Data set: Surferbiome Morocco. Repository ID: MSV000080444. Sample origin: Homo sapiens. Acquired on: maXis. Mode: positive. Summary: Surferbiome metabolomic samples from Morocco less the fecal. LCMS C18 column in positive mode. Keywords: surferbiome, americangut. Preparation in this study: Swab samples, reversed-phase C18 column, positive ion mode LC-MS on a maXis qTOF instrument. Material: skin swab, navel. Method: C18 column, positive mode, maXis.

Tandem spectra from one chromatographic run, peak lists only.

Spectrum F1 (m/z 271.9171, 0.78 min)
big peaks, 20-100%:
165.091; 169.017; 172.955; 173.087; 174.969; 185.997; 189.826; 191.083; 193.000; 193.089; 199.065; 202.072; 218.871; 221.010; 226.896; 229.210; 230.993; 237.072; 239.173; 244.043; 248.000; 249.043

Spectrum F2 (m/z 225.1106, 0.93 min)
big peaks, 20-100%:
81.072; 90.060; 101.061; 114.092; 115.079; 133.100; 141.960; 148.086; 151.101; 155.108; 158.078; 161.092; 167.187; 188.186; 189.127; 191.033; 207.148; 209.153; 215.084; 225.111
mid-size peaks, 5-20%:
154.082; 156.043

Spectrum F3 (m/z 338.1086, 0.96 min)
big peaks, 20-100%:
180.090; 183.098; 199.062; 223.095; 225.108; 338.107
mid-size peaks, 5-20%:
167.094; 168.077; 170.060; 170.994; 171.075; 179.084; 206.084; 215.058; 257.088; 258.119; 259.142; 267.978; 285.124; 309.088; 319.286; 321.125

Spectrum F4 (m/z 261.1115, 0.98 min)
big peaks, 20-100%:
102.094; 127.079; 137.097; 139.076; 143.105; 143.833; 149.058; 169.092; 171.088; 180.094; 181.096; 183.083; 188.994; 189.137; 191.058; 201.981; 205.041; 217.076; 225.149; 228.011; 235.084; 261.115

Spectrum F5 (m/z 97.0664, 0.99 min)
big peaks, 20-100%:
97.026; 97.037; 97.065
mid-size peaks, 5-20%:
97.030

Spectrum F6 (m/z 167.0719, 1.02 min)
big peaks, 20-100%:
121.065; 149.059; 167.072
mid-size peaks, 5-20%:
80.872; 96.056; 97.064; 105.036; 105.075; 107.050; 108.089; 109.067; 120.079; 121.090; 123.046; 123.088; 125.059; 126.101; 131.096; 133.067; 151.072; 153.994; 165.093

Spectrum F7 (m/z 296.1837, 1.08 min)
big peaks, 20-100%:
114.093; 183.101; 184.106
mid-size peaks, 5-20%:
99.044; 99.084; 101.060; 134.086; 136.077; 137.102; 143.040; 144.060; 149.063; 167.045; 173.138; 178.083; 180.043; 182.790; 195.102; 200.065; 223.124; 239.136; 285.070

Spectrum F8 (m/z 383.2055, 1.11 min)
big peaks, 20-100%:
181.085; 183.101; 223.096; 225.110
mid-size peaks, 5-20%:
85.064; 126.052; 154.945; 177.092; 179.076; 185.114; 191.052; 200.095; 206.159; 222.074; 224.098; 224.127; 226.082; 232.045; 274.141; 275.097; 365.219; 381.309

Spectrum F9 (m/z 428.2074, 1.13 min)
big peaks, 20-100%:
114.092; 149.062; 228.125; 255.080
mid-size peaks, 5-20%:
107.085; 115.094; 135.117; 183.107; 190.067; 203.025; 213.069; 223.026; 230.120; 236.026; 268.167; 269.102; 269.141; 281.060; 285.074; 295.150; 375.173; 381.068

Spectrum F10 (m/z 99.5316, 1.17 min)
big peaks, 20-100%:
90.947; 99.531

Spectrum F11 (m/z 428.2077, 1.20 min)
big peaks, 20-100%:
114.092
mid-size peaks, 5-20%:
90.054; 115.095; 130.101; 149.064; 171.067; 174.052; 183.103; 198.093; 212.098; 225.111; 227.138; 228.098; 241.083; 253.104; 267.094; 267.149; 269.100; 269.141; 271.010; 271.120; 426.223

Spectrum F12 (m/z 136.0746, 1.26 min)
big peaks, 20-100%:
107.050; 136.074
mid-size peaks, 5-20%:
88.025; 89.062; 90.071; 91.053; 101.098; 109.067; 109.086; 115.054; 118.065; 119.039; 121.032; 128.938

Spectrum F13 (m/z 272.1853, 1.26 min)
big peaks, 20-100%:
103.051; 114.093; 115.094; 154.097
mid-size peaks, 5-20%:
114.111; 125.061; 137.097; 143.083; 149.058; 160.135; 161.097; 167.070; 172.065; 180.091; 190.089; 197.120; 204.077; 211.083; 222.118; 249.040; 268.092; 272.186

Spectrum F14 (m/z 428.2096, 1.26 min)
big peaks, 20-100%:
114.093; 225.112
mid-size peaks, 5-20%:
115.092; 149.059; 149.078; 150.065; 183.104; 208.988; 211.097; 227.132; 239.069; 251.156; 253.111; 255.119; 256.130; 263.084; 307.096; 315.059; 348.117; 355.013; 359.115; 428.215

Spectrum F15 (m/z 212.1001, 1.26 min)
big peaks, 20-100%:
105.035; 149.062
mid-size peaks, 5-20%:
97.070; 104.987; 106.038; 123.076; 132.061; 133.102; 135.843; 144.000; 150.047; 150.066; 154.078; 165.093; 195.101; 202.086
small peaks, 0-5%:
106.055; 153.091; 159.075; 167.078; 169.977; 197.045

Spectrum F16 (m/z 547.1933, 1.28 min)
big peaks, 20-100%:
337.107; 338.108
mid-size peaks, 5-20%:
149.058; 151.077; 163.076; 186.988; 195.035; 201.010; 217.110; 233.079; 235.095; 236.136; 247.005; 253.123; 272.160; 280.108; 310.817; 319.137; 339.114; 367.138; 371.137; 389.160

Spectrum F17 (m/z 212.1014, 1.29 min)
big peaks, 20-100%:
105.035; 149.061
mid-size peaks, 5-20%:
150.063; 195.103
small peaks, 0-5%:
78.070; 107.048; 111.078; 123.048; 123.086; 130.097; 132.045; 135.045; 141.052; 151.070; 151.143; 154.063; 178.124; 181.068; 181.086; 187.985; 193.085; 197.117

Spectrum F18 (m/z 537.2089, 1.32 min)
big peaks, 20-100%:
225.114; 337.106
mid-size peaks, 5-20%:
209.034; 230.120; 321.072; 338.108; 339.108; 365.135; 366.144
small peaks, 0-5%:
105.032; 125.098; 139.048; 177.110; 203.056; 207.142; 241.108; 247.090; 291.104; 301.130; 337.156; 339.151; 375.131

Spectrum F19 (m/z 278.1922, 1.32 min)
big peaks, 20-100%:
91.059; 117.067; 123.048; 127.085; 129.089; 141.062; 149.029; 159.100; 162.945; 179.076; 182.084; 191.085; 192.096; 194.117; 197.078; 199.065; 200.087; 217.107; 224.116; 233.073; 233.137; 259.072

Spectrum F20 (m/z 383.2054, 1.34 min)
big peaks, 20-100%:
181.082; 183.099; 223.095; 224.101; 225.110
mid-size peaks, 5-20%:
117.108; 140.136; 159.120; 181.059; 183.122; 187.007; 220.058; 225.025; 225.165; 232.139; 249.031; 253.063; 257.069; 277.095; 303.106; 322.095; 381.125

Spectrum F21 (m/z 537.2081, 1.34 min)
big peaks, 20-100%:
337.105; 338.108
mid-size peaks, 5-20%:
125.058; 185.004; 223.112; 225.113; 242.149; 268.118; 292.105; 296.994; 300.999; 319.098; 331.082; 339.108; 344.975; 365.138; 376.237; 380.106
small peaks, 0-5%:
257.066; 327.138; 455.292; 479.822

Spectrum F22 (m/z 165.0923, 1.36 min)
big peaks, 20-100%:
100.989; 105.037; 106.035; 107.054; 110.852; 119.089; 120.081; 123.041; 123.080; 125.098; 131.053; 137.081; 137.098; 139.074; 143.076; 143.102; 145.016; 147.089; 147.968; 149.100; 154.033; 165.091

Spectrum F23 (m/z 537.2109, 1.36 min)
big peaks, 20-100%:
337.106
mid-size peaks, 5-20%:
130.092; 151.062; 155.074; 198.083; 207.030; 223.097; 225.112; 225.137; 243.091; 301.095; 307.194; 313.659; 329.656; 330.133; 336.251; 337.154; 338.113; 339.049; 345.167; 365.137; 381.092

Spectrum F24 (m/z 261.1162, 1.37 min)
big peaks, 20-100%:
102.094; 123.121; 125.098; 143.114; 145.102; 153.100; 167.038; 170.078; 183.099; 185.123; 189.127; 201.106; 202.069; 215.064; 225.144; 227.126; 227.162; 242.190; 244.121; 244.164; 245.053; 245.172

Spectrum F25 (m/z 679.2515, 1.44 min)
big peaks, 20-100%:
337.105; 365.137
mid-size peaks, 5-20%:
144.961; 149.061; 193.083; 225.097; 262.088; 303.016; 338.115; 349.119; 366.142; 368.133; 397.070; 398.184; 419.176; 425.189; 439.674; 472.201; 481.194; 502.144; 517.061; 589.193

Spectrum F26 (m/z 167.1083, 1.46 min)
big peaks, 20-100%:
81.035; 84.954; 85.064; 93.071; 97.101; 105.034; 105.078; 107.048; 107.086; 109.065; 120.080; 121.103; 125.994; 131.086; 133.072; 135.066; 140.965; 141.058; 149.063; 151.121; 152.044; 167.109

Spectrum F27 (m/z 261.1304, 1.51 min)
big peaks, 20-100%:
88.110; 149.096; 225.151; 242.178; 261.132
mid-size peaks, 5-20%:
95.051; 107.052; 126.103; 139.072; 141.086; 149.138; 161.049; 163.097; 165.092; 172.070; 181.084; 222.248; 227.091; 243.118; 243.158; 243.212; 252.165

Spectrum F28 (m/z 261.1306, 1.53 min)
big peaks, 20-100%:
261.131
mid-size peaks, 5-20%:
81.069; 95.086; 99.060; 107.087; 119.087; 127.087; 139.081; 140.112; 153.096; 157.075; 175.026; 179.039; 179.084; 184.107; 207.167; 215.093; 225.146; 226.115; 234.158; 242.081; 245.075

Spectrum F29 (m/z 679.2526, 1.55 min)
big peaks, 20-100%:
337.105; 365.137; 366.143
mid-size peaks, 5-20%:
105.038; 117.030; 183.100; 188.064; 201.129; 211.022; 225.067; 243.090; 288.130; 325.195; 338.104; 338.185; 365.213; 365.745; 376.067; 411.200; 416.985; 502.153; 522.250

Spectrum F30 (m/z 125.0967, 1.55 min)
big peaks, 20-100%:
84.957; 85.009; 93.955; 97.066; 97.965; 98.069; 107.087; 125.095

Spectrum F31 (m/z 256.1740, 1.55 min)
big peaks, 20-100%:
163.075; 237.218; 239.150
mid-size peaks, 5-20%:
84.959; 90.016; 105.040; 149.036; 157.123; 164.165; 165.165; 167.068; 175.103; 177.094; 177.112; 185.069; 188.072; 189.085; 195.069; 205.027; 214.092; 238.893; 249.075

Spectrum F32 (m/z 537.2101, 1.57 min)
big peaks, 20-100%:
337.104; 338.109
mid-size peaks, 5-20%:
149.061; 221.082; 223.093; 225.108; 365.137; 365.175
small peaks, 0-5%:
185.086; 185.115; 195.063; 209.080; 214.208; 225.147; 241.071; 248.112; 257.149; 366.148; 369.110; 377.174; 436.163; 535.347

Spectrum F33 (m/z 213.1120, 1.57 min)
big peaks, 20-100%:
93.070; 95.086; 99.042; 101.062; 105.036; 106.038; 110.022; 121.067; 123.052; 143.997; 149.064; 150.066; 153.055; 155.074; 155.105; 169.090; 176.004; 179.075; 180.051; 195.102; 200.067; 213.110

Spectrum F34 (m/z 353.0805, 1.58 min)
big peaks, 20-100%:
127.958; 152.000; 153.053; 165.101; 181.084; 183.100; 185.079; 193.085; 195.063; 195.103; 197.117; 219.056; 223.100; 227.084; 259.129; 263.084; 283.154; 303.189; 331.101; 334.187; 351.225; 353.077

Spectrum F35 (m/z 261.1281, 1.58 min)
big peaks, 20-100%:
125.058; 165.088; 208.141; 261.132
mid-size peaks, 5-20%:
95.048; 101.064; 123.081; 158.995; 179.066; 179.108; 181.128; 191.076; 197.017; 207.140; 210.157; 214.086; 219.115; 221.076; 226.076; 227.129; 243.160; 245.143

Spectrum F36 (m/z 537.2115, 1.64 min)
big peaks, 20-100%:
337.105; 338.108
mid-size peaks, 5-20%:
90.060; 185.084; 215.064; 223.091; 223.135; 225.109; 225.153; 228.056; 241.009; 261.043; 274.033; 279.091; 295.044; 303.134; 325.163; 353.071; 365.133; 366.137; 397.153; 503.254

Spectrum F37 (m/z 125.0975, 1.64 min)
big peaks, 20-100%:
81.071; 84.961; 97.065; 97.994; 106.943; 107.085; 120.156; 125.095
mid-size peaks, 5-20%:
80.057; 97.003; 106.030

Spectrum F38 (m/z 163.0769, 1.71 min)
big peaks, 20-100%:
98.977; 105.036; 106.036; 111.019; 111.046; 114.968; 117.095; 118.074; 120.081; 121.967; 123.079; 126.103; 127.094; 132.045; 133.109; 137.101; 139.046; 140.039; 147.169; 156.108; 157.110; 163.076

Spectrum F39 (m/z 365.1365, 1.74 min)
big peaks, 20-100%:
162.118; 167.070; 185.083; 223.093; 365.140
mid-size peaks, 5-20%:
85.100; 116.112; 120.052; 139.079; 165.050; 166.145; 172.135; 175.155; 183.072; 183.099; 185.012; 197.076; 199.068; 205.087; 259.056; 285.104; 298.081

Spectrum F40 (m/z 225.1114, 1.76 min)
big peaks, 20-100%:
225.111
mid-size peaks, 5-20%:
86.097; 97.031; 99.049; 99.082; 105.036; 109.065; 123.052; 125.061; 126.099; 140.112; 141.060; 141.086; 149.096; 151.083; 159.032; 167.133; 205.078; 207.140; 208.139; 215.073; 223.091

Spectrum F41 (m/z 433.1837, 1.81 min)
big peaks, 20-100%:
223.093; 233.079
mid-size peaks, 5-20%:
114.009; 118.087; 154.061; 160.140; 181.091; 183.103; 185.080; 189.014; 202.199; 217.110; 222.222; 234.082; 247.065; 255.053; 256.123; 275.120; 283.154; 299.139; 303.048; 358.170

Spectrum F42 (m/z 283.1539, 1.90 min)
big peaks, 20-100%:
89.056; 124.040; 133.089; 138.063; 159.070; 171.099; 189.092; 267.151; 281.137; 283.153
mid-size peaks, 5-20%:
89.074; 99.042; 114.067; 123.078; 167.072; 219.156; 227.058; 249.134; 253.079; 264.160; 265.144; 269.771

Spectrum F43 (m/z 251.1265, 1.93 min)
big peaks, 20-100%:
81.073; 85.066; 101.077; 111.082; 125.096; 139.036; 143.107; 169.087; 171.103; 172.088; 173.094; 176.115; 187.103; 199.135; 226.953; 228.892; 232.027; 232.076; 233.146; 236.048; 242.121; 251.124

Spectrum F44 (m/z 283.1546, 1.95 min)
big peaks, 20-100%:
283.154
mid-size peaks, 5-20%:
85.104; 89.059; 109.103; 117.095; 123.063; 124.038; 133.086; 154.154; 163.079; 167.005; 177.115; 183.103; 189.063; 195.080; 197.118; 219.095; 239.177; 247.132; 260.055; 265.143; 267.167

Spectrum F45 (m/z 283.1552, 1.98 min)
big peaks, 20-100%:
99.046; 133.089; 264.159; 283.155
mid-size peaks, 5-20%:
97.066; 112.078; 115.077; 139.076; 143.088; 157.080; 161.062; 165.142; 166.122; 170.081; 171.086; 198.088; 202.035; 209.119; 221.083; 265.144; 266.139; 267.166

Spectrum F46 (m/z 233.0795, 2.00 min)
big peaks, 20-100%:
139.078; 197.116; 211.056; 215.127; 217.106; 233.079
mid-size peaks, 5-20%:
93.016; 97.105; 119.089; 129.063; 132.102; 158.094; 166.999; 167.998; 171.101; 171.130; 179.113; 181.099; 181.122; 193.097; 199.100; 215.021

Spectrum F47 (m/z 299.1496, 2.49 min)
big peaks, 20-100%:
125.097; 131.051; 149.061; 149.097; 157.063; 163.110; 179.106; 185.061; 185.096; 191.106; 195.104; 203.071; 227.104; 233.079; 245.118; 263.131; 264.127; 265.147; 265.183; 281.140; 283.155; 297.169

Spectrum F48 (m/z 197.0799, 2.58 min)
big peaks, 20-100%:
197.079
mid-size peaks, 5-20%:
81.035; 85.103; 95.086; 97.066; 97.105; 103.002; 135.055; 137.060; 137.128; 139.109; 148.004; 154.039; 161.106; 165.024; 168.080; 170.126; 175.071; 178.128; 180.139; 187.067; 187.087

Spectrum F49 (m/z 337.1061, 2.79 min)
big peaks, 20-100%:
337.105
mid-size peaks, 5-20%:
96.083; 111.079; 118.090; 124.079; 125.096; 157.086; 157.118; 160.075; 167.068; 171.070; 192.107; 215.144; 219.153; 227.147; 231.088; 261.132; 273.138; 305.096; 314.121; 319.223; 320.208

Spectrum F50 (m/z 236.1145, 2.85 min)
big peaks, 20-100%:
159.066
mid-size peaks, 5-20%:
160.069; 219.102; 236.114
small peaks, 0-5%:
84.049; 100.048; 101.061; 111.086; 125.095; 127.078; 140.072; 143.069; 145.121; 155.012; 161.097; 175.040; 177.089; 191.149; 216.112; 217.075; 218.122; 222.020

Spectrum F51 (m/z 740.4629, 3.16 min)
big peaks, 20-100%:
409.225; 467.258; 723.430; 740.461
mid-size peaks, 5-20%:
133.088; 177.110; 249.153; 283.159; 285.165; 321.207; 351.185; 352.179; 353.197; 381.225; 395.197; 407.200; 410.219; 423.197; 423.257; 424.195; 443.176; 737.436

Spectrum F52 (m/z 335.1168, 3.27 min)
big peaks, 20-100%:
105.035; 149.061; 230.072
mid-size peaks, 5-20%:
150.065; 155.076; 160.996; 161.118; 207.056; 231.072; 249.043; 263.126; 267.055; 281.147; 281.176; 283.159; 299.150; 299.184; 317.135; 317.194; 318.169; 319.198; 333.181

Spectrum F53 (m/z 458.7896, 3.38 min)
big peaks, 20-100%:
89.061; 102.070; 121.065; 125.058; 133.088; 137.067; 166.093; 177.114; 221.143; 222.145; 233.079; 249.110; 249.147; 250.146; 265.163; 389.238; 407.243; 428.265; 441.250; 450.274; 450.782; 457.276

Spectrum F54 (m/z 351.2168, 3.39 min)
big peaks, 20-100%:
351.216
mid-size peaks, 5-20%:
125.101; 135.078; 163.076; 171.112; 191.108; 235.093; 277.107; 293.137; 314.213; 332.228; 333.171; 333.205; 334.208; 349.158; 349.200
small peaks, 0-5%:
136.082; 161.102; 184.072; 275.159; 301.272; 349.250

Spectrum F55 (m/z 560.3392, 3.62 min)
big peaks, 20-100%:
89.061; 133.087; 155.100; 175.103; 177.114; 178.114; 199.127; 221.140; 221.174; 243.150; 266.144; 341.160; 349.199; 558.338
mid-size peaks, 5-20%:
102.066; 131.070; 134.090; 195.099; 249.148; 307.176; 355.147; 557.317

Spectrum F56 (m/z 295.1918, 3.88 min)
big peaks, 20-100%:
125.060; 126.063; 127.074; 149.137; 167.069; 167.106; 171.138; 177.095; 191.107; 209.117; 213.162; 221.117; 249.188; 267.136; 276.204; 277.179; 277.218; 278.180; 278.218; 295.189
mid-size peaks, 5-20%:
105.072; 191.143

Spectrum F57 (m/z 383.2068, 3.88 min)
big peaks, 20-100%:
127.110; 139.075; 143.106; 171.099; 179.110; 181.088; 183.104; 205.131; 209.121; 210.154; 267.161; 273.146; 307.193; 331.197; 333.205; 347.185; 349.206; 351.216; 363.247; 365.193; 381.223; 383.208

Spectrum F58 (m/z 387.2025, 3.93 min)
big peaks, 20-100%:
95.086; 109.102; 125.098; 149.093; 167.109; 171.099; 183.102; 184.075; 213.113; 225.118; 255.119; 294.184; 351.214; 352.222; 353.228; 369.179; 369.226; 371.206; 373.223; 385.226; 385.253; 387.199

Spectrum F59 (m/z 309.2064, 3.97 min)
big peaks, 20-100%:
97.103; 109.066; 109.100; 121.105; 143.105; 145.099; 163.111; 165.129; 179.112; 187.116; 191.107; 209.117; 223.131; 227.166; 274.187; 275.203; 290.210; 291.197; 292.162; 293.175; 307.185; 309.204

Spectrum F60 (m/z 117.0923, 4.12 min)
big peaks, 20-100%:
79.177; 97.340

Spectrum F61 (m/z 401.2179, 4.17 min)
big peaks, 20-100%:
95.085; 125.098; 175.077; 175.116; 181.087; 186.147; 192.133; 212.133; 235.079; 245.144; 257.162; 293.213; 294.212; 347.221; 365.232; 381.229; 383.243; 385.218; 385.242; 399.260; 399.311; 401.215

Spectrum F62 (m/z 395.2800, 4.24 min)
big peaks, 20-100%:
107.086; 118.085; 125.101; 151.115; 153.092; 155.110; 161.096; 163.113; 165.130; 175.041; 225.112; 226.124; 229.159; 245.118; 295.233; 359.207; 359.259; 375.256; 377.238; 377.269; 393.225; 395.278

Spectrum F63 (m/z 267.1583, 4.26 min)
big peaks, 20-100%:
151.115; 249.150; 251.167; 251.199; 267.158
mid-size peaks, 5-20%:
91.055; 95.085; 99.079; 105.060; 109.032; 110.033; 127.114; 138.075; 150.111; 151.060; 155.135; 159.120; 173.101; 175.113; 222.193; 233.159; 237.109
